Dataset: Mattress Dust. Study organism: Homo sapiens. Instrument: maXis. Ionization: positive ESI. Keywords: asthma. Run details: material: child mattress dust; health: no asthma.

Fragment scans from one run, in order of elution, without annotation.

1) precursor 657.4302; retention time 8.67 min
[103.078,8.4%]  [124.080,6.8%]  [133.086,38.0%]  [145.119,6.4%]  [147.102,6.4%]  [151.084,6.6%]  [153.098,6.3%]  [159.136,18.5%]  [165.098,8.7%]  [166.088,6.5%]  [177.112,19.2%]  [186.125,9.2%]  [191.127,9.3%]  [193.130,6.4%]  [199.095,9.3%]  [203.161,10.2%]  [205.143,5.6%]  [213.111,6.3%]  [215.144,6.4%]  [222.152,5.7%]  [359.204,10.8%]  [519.313,5.5%]  [579.344,8.7%]  [653.410,5.6%]  [654.430,8.2%]  [654.914,7.0%]  [655.442,10.1%]  [657.428,100.0%]

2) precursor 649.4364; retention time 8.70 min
[101.061,38.6%]  [124.079,26.9%]  [133.085,100.0%]  [145.120,27.9%]  [147.100,49.4%]  [159.137,77.1%]  [164.112,23.1%]  [177.110,79.1%]  [180.102,24.2%]  [186.123,27.1%]  [189.147,32.2%]  [191.129,50.8%]  [199.096,23.8%]  [203.163,33.7%]  [208.135,25.6%]  [249.166,32.6%]  [261.224,20.9%]  [315.181,23.3%]  [329.194,22.5%]  [333.188,27.9%]  [341.242,26.6%]  [359.211,42.1%]  [462.264,25.6%]  [505.319,26.9%]  [563.355,22.5%]

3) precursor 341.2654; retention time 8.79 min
[106.087,10.3%]  [283.264,9.7%]  [326.302,4.9%]  [341.265,100.0%]

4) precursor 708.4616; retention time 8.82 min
[103.075,6.1%]  [133.086,12.9%]  [147.105,10.4%]  [159.138,16.6%]  [164.113,8.2%]  [173.154,5.3%]  [177.111,14.9%]  [186.124,4.8%]  [187.119,6.6%]  [189.146,8.9%]  [191.131,7.2%]  [193.136,7.6%]  [197.779,7.4%]  [431.251,6.3%]  [708.462,100.0%]

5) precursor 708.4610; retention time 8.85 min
[115.114,8.2%]  [133.086,12.6%]  [144.071,6.7%]  [145.121,10.3%]  [147.100,9.6%]  [148.105,6.1%]  [159.137,9.7%]  [161.122,5.6%]  [171.117,6.3%]  [172.109,6.9%]  [173.095,6.1%]  [177.110,16.4%]  [186.122,14.9%]  [191.132,5.7%]  [199.094,8.2%]  [200.137,12.3%]  [208.134,7.1%]  [213.108,8.2%]  [705.948,6.1%]  [708.462,100.0%]

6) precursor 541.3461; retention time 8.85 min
[133.086,7.0%]  [144.076,5.0%]  [221.133,8.8%]  [283.260,5.6%]  [289.165,5.1%]  [340.319,20.2%]  [341.328,11.7%]  [541.344,100.0%]

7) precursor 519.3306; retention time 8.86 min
[133.085,10.1%]  [160.975,11.1%]  [162.990,9.8%]  [166.091,5.2%]  [180.998,4.8%]  [333.189,5.7%]  [357.207,5.4%]  [359.207,8.5%]  [375.206,4.6%]  [377.215,9.1%]  [415.263,4.3%]  [516.315,6.8%]  [517.370,24.5%]  [519.331,100.0%]

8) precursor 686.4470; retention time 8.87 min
[103.073,5.5%]  [133.085,22.2%]  [138.095,5.2%]  [145.120,9.3%]  [147.099,7.9%]  [159.138,8.7%]  [161.117,7.1%]  [171.125,4.4%]  [177.110,9.3%]  [186.120,11.0%]  [191.126,7.0%]  [193.131,4.4%]  [199.095,7.1%]  [203.164,6.1%]  [205.141,7.6%]  [208.136,5.3%]  [237.155,4.3%]  [252.171,5.4%]  [275.217,6.2%]  [519.317,5.9%]  [683.775,5.8%]  [683.936,4.6%]  [684.444,5.2%]  [684.766,26.4%]  [686.449,100.0%]

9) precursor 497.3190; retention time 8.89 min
[133.086,9.8%]  [144.074,8.6%]  [166.089,7.6%]  [177.113,7.9%]  [333.185,21.0%]  [377.217,7.2%]  [427.204,5.6%]  [494.813,4.8%]  [497.318,100.0%]

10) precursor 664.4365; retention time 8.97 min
[133.085,19.7%]  [145.118,8.7%]  [147.103,5.5%]  [159.139,13.6%]  [169.082,5.6%]  [171.110,6.3%]  [177.110,26.0%]  [186.121,5.8%]  [191.125,11.5%]  [193.128,8.6%]  [199.094,11.5%]  [205.143,5.8%]  [208.136,10.1%]  [215.144,8.1%]  [217.178,6.8%]  [319.244,7.4%]  [359.208,6.8%]  [373.220,5.5%]  [535.335,6.2%]  [563.352,6.3%]  [641.418,6.7%]  [651.413,6.3%]  [664.438,100.0%]

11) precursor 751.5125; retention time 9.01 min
[133.085,6.0%]  [145.123,3.7%]  [147.102,3.9%]  [159.137,4.5%]  [160.136,2.4%]  [164.108,2.7%]  [177.109,2.5%]  [191.124,2.5%]  [221.137,3.8%]  [417.252,3.0%]  [487.324,2.5%]  [748.812,2.8%]  [749.473,2.6%]  [751.517,100.0%]

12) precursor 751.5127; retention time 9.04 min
[133.085,8.2%]  [145.121,5.8%]  [147.104,5.8%]  [159.141,9.6%]  [177.113,5.7%]  [191.126,8.8%]  [193.133,4.1%]  [203.162,3.8%]  [213.105,4.3%]  [417.249,3.4%]  [445.279,7.1%]  [748.142,3.8%]  [748.472,3.5%]  [751.517,100.0%]

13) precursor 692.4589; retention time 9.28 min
[133.086,77.1%]  [145.122,53.8%]  [147.101,56.6%]  [159.100,43.7%]  [159.139,100.0%]  [177.113,71.0%]  [179.114,38.7%]  [180.105,44.4%]  [186.121,49.8%]  [187.113,44.8%]  [191.129,62.0%]  [193.133,48.0%]  [199.092,40.5%]  [203.161,66.7%]  [205.144,53.1%]  [213.110,38.0%]  [227.125,43.4%]  [237.161,46.6%]  [266.176,41.2%]  [520.326,39.8%]

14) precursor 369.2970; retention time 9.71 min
[106.087,12.9%]  [311.291,9.1%]  [324.314,4.3%]  [354.334,4.3%]  [369.296,100.0%]

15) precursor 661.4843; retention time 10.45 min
[661.486,100.0%]

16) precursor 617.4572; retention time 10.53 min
[615.410,5.5%]  [617.457,100.0%]

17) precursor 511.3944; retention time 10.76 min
[511.395,100.0%]

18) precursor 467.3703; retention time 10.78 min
[343.001,13.3%]  [344.005,5.6%]  [345.001,15.1%]  [347.005,6.3%]  [361.015,3.3%]  [467.370,100.0%]

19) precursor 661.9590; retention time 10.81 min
[133.087,68.6%]  [166.088,35.8%]  [177.110,100.0%]  [188.101,61.0%]  [377.212,39.6%]  [419.229,41.2%]  [659.457,51.6%]

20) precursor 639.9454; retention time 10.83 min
[133.084,76.5%]  [144.075,100.0%]  [155.096,40.5%]  [166.088,63.4%]  [177.113,44.8%]  [377.213,48.7%]  [421.242,41.8%]  [613.342,37.6%]

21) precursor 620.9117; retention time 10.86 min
[133.087,7.9%]  [144.078,9.6%]  [166.089,4.1%]  [177.110,6.3%]  [333.193,5.8%]  [377.215,9.4%]  [620.911,100.0%]

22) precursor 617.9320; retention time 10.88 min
[133.086,69.3%]  [144.075,61.7%]  [166.085,49.4%]  [177.111,100.0%]  [188.103,74.2%]  [210.112,39.8%]  [221.138,37.2%]  [377.217,45.7%]  [615.433,90.0%]

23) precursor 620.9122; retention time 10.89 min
[133.085,13.7%]  [166.087,9.2%]  [177.111,14.9%]  [377.216,10.0%]  [419.232,9.3%]  [422.249,9.6%]  [620.909,100.0%]

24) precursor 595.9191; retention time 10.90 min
[133.087,100.0%]  [144.075,95.1%]  [166.086,49.1%]  [177.110,61.7%]  [221.135,62.2%]  [232.122,41.8%]  [377.214,31.9%]  [421.238,29.5%]

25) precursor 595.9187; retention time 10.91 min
[133.087,100.0%]  [144.075,33.8%]  [166.089,67.3%]  [177.113,64.8%]  [188.101,29.7%]  [210.122,27.8%]  [221.137,49.4%]  [333.187,29.4%]  [377.213,30.8%]  [421.234,25.0%]  [422.242,24.4%]

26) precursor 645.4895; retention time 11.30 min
[645.490,100.0%]

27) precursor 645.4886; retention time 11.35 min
[643.480,5.0%]  [645.489,100.0%]
